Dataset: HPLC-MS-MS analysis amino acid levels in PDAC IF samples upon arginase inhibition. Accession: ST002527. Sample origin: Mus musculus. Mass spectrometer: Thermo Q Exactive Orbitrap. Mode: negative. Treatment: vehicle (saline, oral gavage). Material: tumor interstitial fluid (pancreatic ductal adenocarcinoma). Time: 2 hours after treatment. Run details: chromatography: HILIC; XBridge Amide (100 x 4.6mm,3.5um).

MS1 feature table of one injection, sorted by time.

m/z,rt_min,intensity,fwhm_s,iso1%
125.9002,14.23,6.2e4,44,-
89.0436,14.23,3.6e4,12,-
158.9953,14.23,2.1e4,29,-
89.0219,14.26,2.3e5,20,-
114.9363,14.26,3.9e4,15,-
135.0299,14.26,3.0e4,30,-
154.9966,14.26,1.8e4,41,-
89.0174,14.28,4.0e4,18,-
88.9935,14.31,1.0e5,35,-
256.9610,14.31,4.3e4,79,-
175.9534,14.31,1.9e4,98,-
101.0243,14.34,8.5e5,17,-
89.0553,14.34,1.0e5,9,-
89.0313,14.34,3.0e4,24,-
180.8404,14.36,8.1e4,79,-
279.9970,14.39,2.0e4,90,-
276.9318,14.39,1.8e4,82,-
100.0404,14.39,1.8e4,122,-
119.0172,14.41,6.5e5,29,-
268.7789,14.41,6.9e4,84,-
61.0203,14.41,4.2e4,35,-
313.9311,14.41,3.6e4,79,-
293.0286,14.44,2.1e5,79,-
328.9592,14.44,1.1e5,60,-
295.0256,14.44,8.9e4,79,-
330.9559,14.44,6.2e4,95,-
135.0186,14.44,1.7e4,12,-
270.7786,14.46,6.6e4,81,-
114.9363,14.46,4.7e4,6,-
355.9782,14.46,2.7e4,53,-
130.0919,14.46,1.9e4,32,-
89.0224,14.49,2.3e5,14,-
92.0346,14.49,1.9e5,30,-
89.0346,14.49,7.3e4,21,-
119.0315,14.49,3.5e4,33,-
198.9544,14.49,1.8e4,52,-
89.0026,14.51,9.0e4,11,-
126.9051,14.54,3.4e5,128,-
142.9985,14.54,2.8e4,6,-
371.0063,14.54,2.5e4,34,-
78.9192,14.54,2.1e4,107,-
270.8983,14.54,1.8e4,20,-
173.0456,14.54,1.8e4,52,-
252.9785,14.56,3.5e5,79,-
278.0006,14.56,1.7e5,60,-
320.0478,14.56,6.3e4,76,-
89.0153,14.59,5.4e4,8,-
272.8833,14.59,3.0e4,49,-
124.0404,14.61,4.4e5,122,-
88.9941,14.61,1.0e5,33,-
114.9363,14.61,4.7e4,18,-
142.9988,14.61,2.7e4,6,-
125.9002,14.64,6.1e4,23,-
89.0345,14.74,6.1e4,15,-
196.0730,14.74,2.0e4,12,-
61.0198,14.77,2.8e4,9,-
142.9985,14.82,2.2e4,8,-
75.0089,14.84,5.2e5,38,-
89.0142,14.92,5.5e4,8,-
